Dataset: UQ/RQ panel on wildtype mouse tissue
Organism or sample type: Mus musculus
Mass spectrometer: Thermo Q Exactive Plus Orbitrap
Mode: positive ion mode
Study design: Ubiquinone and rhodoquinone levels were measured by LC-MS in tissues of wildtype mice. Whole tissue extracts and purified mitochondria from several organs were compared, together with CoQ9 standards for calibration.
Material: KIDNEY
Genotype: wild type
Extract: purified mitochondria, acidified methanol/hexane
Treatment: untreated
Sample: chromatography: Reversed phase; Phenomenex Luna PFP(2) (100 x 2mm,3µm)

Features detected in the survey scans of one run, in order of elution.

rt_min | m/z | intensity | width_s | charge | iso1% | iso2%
0.71 | 732.552 | 1.4e5 | 5 | - | - | -
0.71 | 623.316 | 9.0e4 | 2 | 1 | 29 | 12
0.71 | 602.356 | 8.6e4 | 1 | - | - | -
0.71 | 641.066 | 3.8e4 | 3 | 1 | 44 | 42
0.71 | 901.805 | 4.4e4 | 5 | - | - | -
0.72 | 680.486 | 7.1e4 | 8 | 1 | 47 | -
0.72 | 850.778 | 5.7e4 | 5 | - | - | -
0.72 | 733.557 | 5.2e4 | 5 | - | - | -
0.72 | 903.826 | 4.9e4 | 2 | - | - | -
0.72 | 930.618 | 4.6e4 | 5 | - | - | -
0.72 | 874.790 | 1.1e5 | 5 | 1 | 59 | -
0.72 | 903.584 | 7.8e4 | 7 | - | - | -
0.72 | 877.809 | 6.9e4 | 5 | - | - | -
0.72 | 928.600 | 6.0e4 | 7 | - | - | -
0.72 | 903.820 | 4.7e4 | 5 | - | - | -
0.72 | 876.559 | 1.4e5 | 7 | 1 | 54 | -
0.73 | 918.543 | 1.0e5 | 7 | 1 | 50 | -
0.73 | 600.514 | 5.5e4 | 11 | - | - | -
0.73 | 916.529 | 4.3e4 | 7 | 1 | 62 | -
0.73 | 908.605 | 3.8e4 | 5 | - | - | -
0.73 | 876.800 | 1.4e5 | 5 | - | - | -
0.73 | 902.578 | 1.3e5 | 7 | - | - | -
0.73 | 626.524 | 8.0e4 | 95 | - | - | -
0.73 | 880.601 | 7.4e4 | 6 | - | - | -
0.73 | 848.770 | 6.4e4 | 3 | - | - | -
0.73 | 944.561 | 4.7e4 | 6 | - | - | -
0.73 | 861.541 | 4.1e4 | 1 | - | - | -
0.73 | 822.552 | 6.0e4 | 3 | 1 | 45 | -
0.73 | 968.558 | 5.7e4 | 6 | 1 | 57 | 32
0.73 | 878.576 | 8.3e4 | 7 | - | - | -
0.74 | 848.559 | 1.5e5 | 4 | 1 | 55 | -
0.74 | 900.798 | 6.5e4 | 6 | - | - | -
0.74 | 602.262 | 5.6e4 | 3 | - | - | -
0.74 | 852.564 | 5.1e4 | 5 | 1 | 39 | -
0.74 | 907.614 | 1.3e5 | 7 | - | - | -
0.74 | 878.816 | 4.0e4 | 5 | - | - | -
0.74 | 798.534 | 1.8e5 | 4 | 1 | 46 | -
0.74 | 902.817 | 8.1e4 | 6 | - | - | -
0.74 | 796.550 | 7.8e4 | 1 | - | - | -
0.74 | 934.519 | 5.3e4 | 5 | 1 | 59 | -
